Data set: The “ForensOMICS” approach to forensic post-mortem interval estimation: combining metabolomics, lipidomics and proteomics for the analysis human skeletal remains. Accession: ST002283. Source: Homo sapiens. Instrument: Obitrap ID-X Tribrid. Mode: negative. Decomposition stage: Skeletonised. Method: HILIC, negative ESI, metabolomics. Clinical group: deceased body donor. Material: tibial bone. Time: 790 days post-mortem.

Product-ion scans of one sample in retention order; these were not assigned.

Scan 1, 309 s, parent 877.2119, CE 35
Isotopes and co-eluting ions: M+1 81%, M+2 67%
91.021; 44
93.001; 13
103.028; 10
111.133; 10
124.994; 11
149.009; 32
161.794; 13
165.040; 89
170.093; 13
176.960; 12
177.148; 13
182.025; 18
223.027; 100
224.028; 51
225.024; 28
239.058; 43
240.058; 25
241.054; 19
268.062; 16
300.038; 13
318.811; 15
376.060; 16
509.717; 15
513.062; 15
573.801; 20
606.536; 16

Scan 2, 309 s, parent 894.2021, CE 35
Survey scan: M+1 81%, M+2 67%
98.014; 44
108.033; 61
124.054; 74
124.906; 95
171.182; 82
190.930; 77
262.086; 85
356.662; 93
458.855; 98
613.967; 100
825.405; 94
847.987; 98

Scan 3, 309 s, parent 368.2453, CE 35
72.979; 17
107.096; 27
114.886; 17
156.998; 19
224.076; 63
266.013; 21
275.343; 18
296.097; 68
324.092; 100
342.097; 16

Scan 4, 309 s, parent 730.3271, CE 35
100.933; 24
115.921; 19
158.975; 24
261.934; 16
274.919; 15
300.988; 16
306.707; 16
309.962; 15
315.793; 16
337.945; 17
462.288; 100
514.990; 18
552.339; 82
594.387; 56
615.192; 18
668.508; 18
684.435; 59

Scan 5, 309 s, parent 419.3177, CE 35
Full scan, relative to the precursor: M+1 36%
65.257; 13
65.580; 12
70.801; 17
76.685; 13
89.024; 47
143.579; 14
148.956; 26
169.099; 14
173.404; 100
371.537; 14

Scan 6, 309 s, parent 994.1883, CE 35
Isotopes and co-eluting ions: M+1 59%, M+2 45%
100.933; 100
109.111; 69
115.920; 68
128.986; 66
221.082; 77
271.790; 80
288.761; 93
376.931; 93

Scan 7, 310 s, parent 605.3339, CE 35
100.933; 98
115.920; 29
131.030; 22
158.975; 100
278.071; 25
304.892; 25
411.702; 27
454.236; 23

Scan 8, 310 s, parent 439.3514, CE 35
92.865; 78
153.990; 89
259.207; 100
312.784; 80
329.118; 93

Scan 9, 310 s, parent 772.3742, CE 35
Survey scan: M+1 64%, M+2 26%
100.933; 65
105.890; 25
115.920; 54
115.978; 27
124.987; 35
126.893; 26
158.975; 86
178.120; 30
182.060; 34
222.221; 48
228.024; 40
306.197; 36
323.342; 48
462.285; 91
493.421; 40
594.382; 100
726.477; 81

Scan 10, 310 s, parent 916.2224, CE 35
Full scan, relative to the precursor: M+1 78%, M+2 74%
102.894; 51
102.911; 60
145.955; 71
171.064; 99
190.069; 70
213.001; 73
277.856; 88
403.457; 100
430.409; 96
495.951; 82
547.650; 94
622.416; 88
704.946; 96
712.759; 96

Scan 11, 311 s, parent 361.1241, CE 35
61.988; 100
62.077; 10
91.091; 10
126.134; 9
137.942; 11
139.045; 9
154.006; 9
204.179; 11
280.003; 9
326.251; 9
331.798; 9

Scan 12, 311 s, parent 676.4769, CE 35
173.945; 15
443.267; 12
590.071; 16
630.471; 100

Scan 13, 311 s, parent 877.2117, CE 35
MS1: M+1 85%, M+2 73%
91.021; 28
93.001; 6
108.000; 4
132.948; 5
149.009; 16
165.040; 38
166.039; 6
167.037; 15
182.039; 7
223.027; 100
224.027; 30
225.024; 22
239.058; 28
240.059; 13
241.055; 11
242.056; 6
293.362; 6
304.919; 6
346.145; 7
347.684; 6
540.354; 7
591.002; 7
619.684; 9
619.739; 7

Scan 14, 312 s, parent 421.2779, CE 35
89.024; 100
106.851; 29
138.070; 30
148.956; 68
201.990; 29
216.943; 41
250.787; 30
284.928; 32
313.072; 35
321.318; 29
327.246; 35
332.092; 31
357.281; 57

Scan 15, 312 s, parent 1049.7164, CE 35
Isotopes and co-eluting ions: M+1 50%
116.885; 20
124.924; 21
326.773; 28
329.329; 28
404.751; 32
458.243; 30
466.072; 29
959.688; 100
971.845; 33

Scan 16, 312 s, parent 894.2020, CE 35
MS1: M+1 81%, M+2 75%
126.964; 51
240.161; 71
253.187; 67
337.674; 84
359.410; 75
463.312; 100
518.388; 76
796.544; 74

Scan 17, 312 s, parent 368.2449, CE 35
72.947; 14
107.116; 16
135.943; 15
161.957; 15
199.044; 30
224.076; 62
230.085; 19
268.065; 37
296.097; 44
324.092; 100
338.987; 17

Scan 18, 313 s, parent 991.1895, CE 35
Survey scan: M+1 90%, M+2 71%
100.933; 100
107.135; 17
115.920; 92
118.910; 18
124.962; 20
133.083; 18
158.974; 90
161.998; 21
182.948; 21
198.934; 21
198.945; 24
236.886; 24
372.083; 32
533.594; 27
801.138; 27

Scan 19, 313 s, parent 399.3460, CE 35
142.055; 20
155.983; 17
264.288; 20
331.075; 20
364.858; 19
399.345; 100

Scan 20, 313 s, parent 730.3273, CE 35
100.933; 38
115.921; 32
124.970; 19
154.087; 22
158.976; 36
178.897; 23
462.288; 87
484.939; 25
552.339; 80
575.255; 20
594.388; 75
684.437; 100

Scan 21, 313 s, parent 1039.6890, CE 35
122.150; 56
124.985; 72
155.828; 69
156.183; 64
161.128; 75
202.189; 68
207.202; 66
256.040; 74
295.257; 80
583.733; 79
814.262; 83
949.162; 99
959.691; 100

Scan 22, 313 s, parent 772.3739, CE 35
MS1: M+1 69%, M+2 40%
100.933; 62
103.944; 22
113.910; 24
115.920; 45
158.974; 79
407.449; 42
462.285; 65
502.872; 43
517.698; 43
559.695; 42
594.381; 75
594.971; 39
726.476; 100

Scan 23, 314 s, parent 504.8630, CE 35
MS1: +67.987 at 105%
124.863; 42
164.926; 100
174.955; 63
274.320; 49
368.893; 53
435.087; 54
459.325; 67

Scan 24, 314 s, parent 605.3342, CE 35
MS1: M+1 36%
83.118; 16
85.950; 15
100.933; 87
115.920; 76
158.894; 19
158.975; 100
169.955; 16
203.082; 18
356.902; 19

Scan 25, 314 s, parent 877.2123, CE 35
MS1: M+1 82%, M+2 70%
91.022; 47
124.928; 21
136.861; 16
149.008; 20
165.040; 60
178.830; 18
207.810; 22
223.027; 100
224.027; 55
225.024; 35
228.774; 18
239.058; 46
241.054; 33
389.991; 20
574.476; 21
682.143; 28
833.575; 29

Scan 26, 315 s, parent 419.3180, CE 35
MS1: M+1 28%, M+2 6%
89.024; 100
107.065; 35
148.956; 41
357.281; 52
375.274; 33

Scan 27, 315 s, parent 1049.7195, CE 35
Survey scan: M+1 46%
101.038; 34
106.006; 32
107.086; 43
107.090; 35
114.060; 40
115.107; 34
136.855; 42
146.832; 41
176.898; 53
437.497; 48
461.529; 59
495.241; 65
915.660; 93
959.684; 100
1003.712; 79
1021.576; 64

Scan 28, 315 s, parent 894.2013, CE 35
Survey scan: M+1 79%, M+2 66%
107.922; 51
110.956; 57
208.862; 74
210.239; 80
223.228; 82
232.109; 78
233.945; 88
260.011; 93
327.775; 83
465.436; 82
476.939; 100
731.932; 98

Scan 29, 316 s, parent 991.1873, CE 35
100.933; 87
111.059; 35
115.920; 56
122.877; 36
124.914; 48
158.974; 100
186.218; 63
251.046; 51
327.733; 58
537.037; 61
669.499; 62

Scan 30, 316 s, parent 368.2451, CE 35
97.912; 12
156.998; 28
183.050; 25
185.858; 14
190.090; 17
195.829; 16
199.045; 26
211.991; 13
224.076; 62
266.013; 18
271.981; 15
296.096; 22
324.092; 100
342.743; 16
349.928; 16

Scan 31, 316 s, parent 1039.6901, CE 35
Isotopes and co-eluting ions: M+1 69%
107.121; 27
112.013; 27
134.125; 28
154.028; 40
215.883; 44
229.142; 48
245.166; 39
250.239; 46
262.821; 40
271.147; 39
330.910; 45
442.307; 45
443.367; 42
493.156; 39
494.103; 44
496.792; 45
643.645; 42
810.679; 49
957.460; 46
959.685; 100

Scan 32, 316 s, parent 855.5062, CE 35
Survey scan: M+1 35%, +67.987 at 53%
92.055; 35
107.058; 62
107.062; 41
112.985; 100
124.043; 59
193.181; 61
219.045; 82
221.897; 75
291.908; 68
417.052; 92
452.168; 65
705.852; 74
778.480; 86

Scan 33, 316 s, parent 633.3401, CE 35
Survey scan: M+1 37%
81.951; 84
86.927; 75
89.927; 99
110.904; 89
116.020; 92
509.988; 89
631.042; 100

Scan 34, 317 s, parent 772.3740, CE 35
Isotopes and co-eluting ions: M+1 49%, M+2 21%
99.964; 17
100.933; 77
107.109; 22
110.004; 19
115.920; 55
143.833; 22
158.974; 96
204.887; 28
454.501; 29
462.284; 49
558.407; 37
594.380; 100
726.478; 75

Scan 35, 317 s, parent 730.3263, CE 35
84.009; 15
100.934; 37
107.049; 22
158.975; 40
243.888; 20
281.067; 18
462.288; 98
552.338; 88
558.448; 22
572.534; 19
594.386; 66
635.156; 16
684.436; 100

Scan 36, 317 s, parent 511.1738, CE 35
102.956; 41
112.985; 25
124.161; 18
132.057; 15
158.974; 21
194.928; 15
238.917; 16
238.930; 20
248.898; 17
277.830; 16
315.061; 31
330.135; 16
331.901; 15
333.072; 100
461.069; 16
465.168; 83

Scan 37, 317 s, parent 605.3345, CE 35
94.024; 15
100.933; 94
101.937; 16
115.920; 54
143.844; 16
158.975; 100
232.230; 17
364.111; 16
370.292; 18
456.699; 17
522.184; 18

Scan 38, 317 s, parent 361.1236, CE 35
61.988; 100
87.934; 7
100.047; 7

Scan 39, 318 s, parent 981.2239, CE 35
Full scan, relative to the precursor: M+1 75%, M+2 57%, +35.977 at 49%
117.009; 30
118.131; 32
133.142; 39
138.084; 37
147.168; 38
163.178; 38
165.040; 72
175.056; 43
199.094; 43
223.027; 100
232.221; 54
252.119; 48
277.102; 46
330.005; 52
537.164; 60

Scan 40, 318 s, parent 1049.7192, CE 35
107.089; 37
110.152; 35
122.133; 39
133.007; 45
167.133; 49
181.963; 44
183.814; 53
185.183; 49
246.846; 66
259.175; 54
303.699; 57
325.711; 57
356.937; 66
495.243; 100
583.227; 61
690.352; 68
700.036; 62
915.665; 87
959.687; 92

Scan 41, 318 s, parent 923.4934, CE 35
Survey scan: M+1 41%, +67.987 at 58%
107.027; 38
112.985; 100
119.050; 38
119.114; 31
183.236; 63
274.197; 57
565.064; 61
637.126; 67

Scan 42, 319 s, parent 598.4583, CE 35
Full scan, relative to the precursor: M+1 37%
78.959; 32
95.043; 10
422.407; 12
441.148; 13
512.830; 13
598.458; 100

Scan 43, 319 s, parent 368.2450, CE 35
74.954; 14
96.931; 16
108.139; 15
113.086; 14
199.045; 30
224.076; 59
268.065; 24
296.096; 63
324.092; 100
360.353; 14

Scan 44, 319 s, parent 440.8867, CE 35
146.960; 49
174.955; 100
304.912; 67
310.204; 32
316.855; 29
345.344; 26

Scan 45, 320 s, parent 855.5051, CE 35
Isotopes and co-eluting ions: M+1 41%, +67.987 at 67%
107.079; 36
112.985; 100
125.100; 29
170.082; 39
202.173; 46
206.871; 33
236.990; 39
263.116; 41
317.059; 44
532.418; 49

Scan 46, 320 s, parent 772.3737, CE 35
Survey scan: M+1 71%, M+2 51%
100.933; 48
107.057; 13
115.920; 41
158.975; 75
231.996; 21
323.293; 24
462.284; 56
477.583; 21
594.381; 100
726.477; 40

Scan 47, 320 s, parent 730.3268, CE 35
85.038; 23
100.934; 60
115.921; 34
158.976; 61
174.812; 21
200.059; 19
228.900; 22
319.228; 21
343.015; 20
462.288; 97
552.339; 100
594.384; 61
684.435; 79

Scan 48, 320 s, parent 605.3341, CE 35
75.004; 15
100.933; 100
115.920; 73
158.975; 94
213.842; 14
281.040; 12
519.520; 15

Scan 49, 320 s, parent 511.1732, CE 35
102.956; 33
112.985; 22
182.098; 19
230.951; 19
238.929; 26
315.061; 25
331.016; 19
333.072; 100
465.168; 58

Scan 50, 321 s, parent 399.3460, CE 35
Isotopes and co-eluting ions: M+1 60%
75.042; 45
153.168; 49
155.809; 50
204.064; 49
260.065; 49
300.368; 57
312.327; 48
399.346; 100

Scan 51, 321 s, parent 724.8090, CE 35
97.948; 70
225.092; 78
248.899; 100
306.344; 69
316.887; 93
399.370; 65
415.283; 67
